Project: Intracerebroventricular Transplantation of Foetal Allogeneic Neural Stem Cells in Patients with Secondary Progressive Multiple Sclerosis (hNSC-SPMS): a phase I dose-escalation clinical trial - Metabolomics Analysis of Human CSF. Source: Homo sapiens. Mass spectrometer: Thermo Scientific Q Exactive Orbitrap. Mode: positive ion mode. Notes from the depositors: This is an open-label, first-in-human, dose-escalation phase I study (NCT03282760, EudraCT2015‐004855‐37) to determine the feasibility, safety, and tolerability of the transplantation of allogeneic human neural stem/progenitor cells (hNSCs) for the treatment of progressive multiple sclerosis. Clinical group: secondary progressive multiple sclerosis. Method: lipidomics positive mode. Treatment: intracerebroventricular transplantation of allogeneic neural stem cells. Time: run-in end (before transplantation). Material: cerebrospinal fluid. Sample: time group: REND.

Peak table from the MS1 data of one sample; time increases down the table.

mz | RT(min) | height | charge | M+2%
265.1679 | 1.15 | 4.0e4 | - | -
334.1158 | 1.17 | 2.6e5 | - | -
419.0649 | 1.17 | 1.1e5 | - | -
137.7191 | 1.17 | 7.9e4 | - | -
441.0467 | 1.17 | 6.1e4 | - | -
209.1282 | 1.17 | 3.8e4 | - | -
230.0005 | 1.19 | 3.1e5 | - | -
208.0314 | 1.19 | 2.6e5 | - | -
289.0759 | 1.19 | 2.1e5 | - | -
140.0017 | 1.19 | 1.9e5 | - | -
268.0883 | 1.19 | 1.8e5 | - | -
254.0140 | 1.19 | 1.7e5 | - | -
270.0677 | 1.19 | 1.6e5 | - | -
449.0500 | 1.19 | 1.4e5 | - | -
290.0579 | 1.19 | 1.3e5 | - | -
396.0695 | 1.19 | 1.1e5 | - | -
401.1655 | 1.19 | 1.1e5 | - | -
308.1164 | 1.19 | 1.1e5 | - | -
268.0662 | 1.19 | 1.1e5 | - | -
344.0878 | 1.19 | 1.0e5 | - | -
327.1470 | 1.19 | 9.4e4 | - | -
176.9847 | 1.19 | 9.1e4 | - | -
291.0557 | 1.19 | 8.9e4 | - | -
438.6143 | 1.19 | 8.6e4 | - | -
247.0118 | 1.19 | 8.6e4 | - | -
515.0659 | 1.19 | 7.5e4 | - | -
291.0378 | 1.19 | 7.1e4 | - | -
194.0705 | 1.19 | 7.0e4 | - | -
273.0271 | 1.19 | 6.7e4 | - | -
310.0954 | 1.19 | 6.5e4 | - | -
273.0448 | 1.19 | 6.4e4 | - | -
375.0769 | 1.19 | 6.3e4 | - | -
435.0417 | 1.19 | 4.7e4 | - | -
611.1665 | 1.19 | 4.4e4 | - | -
287.0967 | 1.21 | 3.3e5 | - | -
415.0872 | 1.21 | 3.2e5 | - | -
174.0401 | 1.21 | 3.1e5 | - | -
171.0138 | 1.21 | 3.0e5 | - | -
266.9979 | 1.21 | 3.0e5 | - | -
179.8773 | 1.21 | 2.9e5 | - | -
168.0549 | 1.21 | 2.7e5 | - | -
268.9780 | 1.21 | 2.6e5 | - | -
284.0292 | 1.21 | 2.4e5 | - | -
267.0343 | 1.21 | 2.4e5 | - | -
252.0349 | 1.21 | 2.3e5 | - | -
253.0160 | 1.21 | 2.2e5 | - | -
230.9981 | 1.21 | 2.1e5 | - | -
192.0911 | 1.21 | 2.1e5 | - | -
230.9807 | 1.21 | 2.0e5 | - | -
251.0030 | 1.21 | 1.9e5 | - | -
303.0548 | 1.21 | 1.9e5 | - | -
194.0299 | 1.21 | 1.9e5 | - | -
288.0782 | 1.21 | 1.9e5 | - | -
152.0236 | 1.21 | 1.9e5 | - | -
133.0133 | 1.21 | 1.8e5 | - | -
308.0255 | 1.21 | 1.6e5 | - | -
170.0342 | 1.21 | 1.6e5 | - | -
193.0502 | 1.21 | 1.5e5 | - | -
192.9794 | 1.21 | 1.5e5 | - | -
177.1256 | 1.21 | 1.5e5 | - | -
253.9964 | 1.21 | 1.4e5 | - | -
153.0032 | 1.21 | 1.4e5 | - | -
271.0654 | 1.21 | 1.4e5 | - | -
153.0208 | 1.21 | 1.4e5 | - | -
134.6396 | 1.21 | 1.2e5 | - | -
433.0625 | 1.21 | 1.2e5 | - | -
345.1018 | 1.21 | 9.6e4 | - | -
345.0670 | 1.21 | 8.7e4 | - | -
272.0475 | 1.21 | 7.7e4 | - | -
333.0848 | 1.21 | 7.4e4 | - | -
208.0398 | 1.21 | 7.2e4 | - | -
455.2534 | 1.21 | 6.5e4 | - | -
171.1491 | 1.21 | 6.3e4 | - | -
286.0089 | 1.21 | 6.2e4 | - | -
295.1754 | 1.21 | 5.9e4 | - | -
184.0454 | 1.21 | 5.6e4 | - | -
437.2726 | 1.21 | 5.2e4 | - | -
234.0068 | 1.21 | 4.3e4 | - | -
421.0632 | 1.21 | 4.2e4 | - | -
203.0876 | 1.21 | 3.8e4 | - | -
186.0793 | 1.23 | 2.8e5 | - | -
288.2530 | 1.23 | 1.9e5 | - | -
361.0073 | 1.23 | 1.4e5 | - | -
473.0811 | 1.23 | 1.4e5 | - | -
533.1385 | 1.23 | 1.2e5 | - | -
382.0439 | 1.23 | 1.2e5 | - | -
397.2924 | 1.23 | 1.1e5 | - | -
280.2633 | 1.23 | 9.8e4 | - | -
401.0747 | 1.23 | 8.5e4 | - | -
374.0797 | 1.23 | 7.0e4 | - | -
461.2891 | 1.23 | 5.9e4 | - | -
320.2558 | 1.23 | 5.8e4 | - | -
203.0763 | 1.23 | 5.4e4 | - | -
419.0852 | 1.23 | 5.0e4 | - | -
313.2736 | 1.23 | 4.7e4 | - | -
255.2315 | 1.23 | 4.6e4 | - | -
153.1022 | 1.23 | 4.0e4 | - | -
218.1751 | 1.23 | 3.8e4 | - | -
390.3207 | 1.25 | 1.6e5 | - | -
411.2502 | 1.25 | 1.5e5 | - | -
431.3474 | 1.25 | 1.1e5 | - | -
374.2978 | 1.25 | 7.1e4 | - | -
596.2020 | 1.25 | 6.6e4 | - | -
201.0627 | 1.25 | 4.6e4 | - | -
762.1784 | 1.25 | 3.9e4 | - | -
669.2205 | 1.28 | 1.4e5 | 1 | -
326.0933 | 1.28 | 1.3e5 | 1 | -
521.1361 | 1.28 | 3.7e4 | - | -
269.2472 | 1.30 | 9.2e4 | - | -
180.9782 | 1.30 | 5.2e4 | - | -
404.9927 | 1.30 | 4.6e4 | - | -
286.9964 | 1.30 | 3.7e4 | - | -
363.9547 | 1.30 | 3.2e4 | - | -
226.1110 | 1.32 | 5.9e4 | - | -
249.0013 | 1.32 | 5.5e4 | - | -
284.9722 | 1.32 | 3.9e4 | - | -
366.3000 | 1.32 | 3.8e4 | - | -
206.1750 | 1.32 | 3.4e4 | - | -
390.2974 | 1.32 | 3.2e4 | - | -
202.0559 | 1.32 | 3.1e4 | - | -
367.0700 | 1.34 | 8.4e4 | - | -
389.0154 | 1.34 | 7.9e4 | - | -
230.2476 | 1.34 | 7.3e4 | - | -
313.1433 | 1.34 | 7.3e4 | - | -
335.1253 | 1.34 | 7.2e4 | - | -
349.0004 | 1.34 | 6.4e4 | - | -
411.0094 | 1.34 | 6.2e4 | - | -
279.2318 | 1.34 | 6.0e4 | - | -
281.9517 | 1.34 | 4.3e4 | - | -
204.9933 | 1.34 | 4.0e4 | - | -
183.0978 | 1.34 | 3.2e4 | - | -
185.1284 | 1.34 | 3.2e4 | - | -
521.1832 | 1.34 | 2.7e4 | - | -
486.0945 | 1.36 | 8.5e4 | - | -
200.2008 | 1.36 | 7.2e4 | - | -
431.0034 | 1.36 | 3.1e4 | - | -
496.3393 | 1.38 | 1.6e5 | - | -
279.1590 | 1.38 | 1.4e5 | - | -
296.2583 | 1.38 | 1.1e5 | - | -
350.3052 | 1.38 | 7.0e4 | - | -
468.3890 | 1.38 | 5.8e4 | - | -
318.2402 | 1.38 | 5.1e4 | - | -
267.1714 | 1.38 | 5.0e4 | - | -
597.2006 | 1.38 | 3.8e4 | - | -
179.0763 | 1.38 | 3.8e4 | - | -
160.0454 | 1.38 | 3.2e4 | - | -
223.1438 | 1.38 | 3.1e4 | - | -
301.1406 | 1.40 | 1.6e5 | - | -
205.0859 | 1.40 | 1.1e5 | - | -
209.0808 | 1.40 | 6.9e4 | - | -
228.2321 | 1.40 | 5.7e4 | - | -
354.3111 | 1.40 | 4.1e4 | - | -
426.3686 | 1.40 | 3.4e4 | - | -
539.1284 | 1.42 | 1.1e5 | - | -
265.1679 | 1.42 | 4.9e4 | - | -
239.1488 | 1.42 | 3.9e4 | - | -
305.1093 | 1.42 | 3.7e4 | - | -
199.0753 | 1.42 | 3.6e4 | - | -
156.1019 | 1.42 | 3.2e4 | - | -
561.1101 | 1.44 | 2.1e5 | 1 | -
487.0926 | 1.44 | 1.9e5 | 1 | -
161.0658 | 1.44 | 1.8e5 | - | -
447.0989 | 1.44 | 1.8e5 | 1 | -
577.0841 | 1.44 | 1.1e5 | - | -
465.1095 | 1.44 | 1.0e5 | - | -
399.2501 | 1.44 | 1.0e5 | - | -
520.1392 | 1.44 | 7.2e4 | - | -
342.0712 | 1.44 | 6.2e4 | - | -
278.2476 | 1.44 | 5.0e4 | - | -
158.0488 | 1.44 | 4.8e4 | - | -
361.1016 | 1.44 | 4.5e4 | - | -
582.2065 | 1.44 | 4.5e4 | - | -
377.1958 | 1.44 | 4.4e4 | - | -
260.0802 | 1.44 | 4.0e4 | - | -
284.3313 | 1.44 | 3.9e4 | - | -
368.0717 | 1.44 | 3.1e4 | - | -
284.2946 | 1.44 | 2.8e4 | - | -
670.2429 | 1.44 | 2.7e4 | - | -
521.1179 | 1.47 | 2.4e5 | 1 | -
556.1541 | 1.47 | 2.2e5 | - | -
597.1806 | 1.47 | 1.4e5 | - | -
598.1805 | 1.47 | 1.1e5 | - | -
526.3160 | 1.47 | 7.8e4 | 1 | -
503.0658 | 1.47 | 5.8e4 | - | -
283.2627 | 1.47 | 3.6e4 | - | -
271.2263 | 1.47 | 3.6e4 | - | -
405.1063 | 1.49 | 3.2e5 | - | -
422.1327 | 1.49 | 2.2e5 | - | -
618.1004 | 1.49 | 1.9e5 | 1 | -
385.2431 | 1.49 | 1.9e5 | - | -
269.2104 | 1.49 | 7.6e4 | - | -
348.2888 | 1.49 | 5.6e4 | - | -
671.2174 | 1.49 | 5.0e4 | - | -
262.1495 | 1.49 | 4.7e4 | - | -
297.2422 | 1.49 | 4.2e4 | - | -
218.1064 | 1.49 | 3.7e4 | - | -
376.3181 | 1.51 | 1.5e5 | - | -
419.2617 | 1.51 | 5.1e4 | - | -
633.1512 | 1.53 | 1.3e5 | - | -
143.0551 | 1.53 | 1.0e5 | - | -
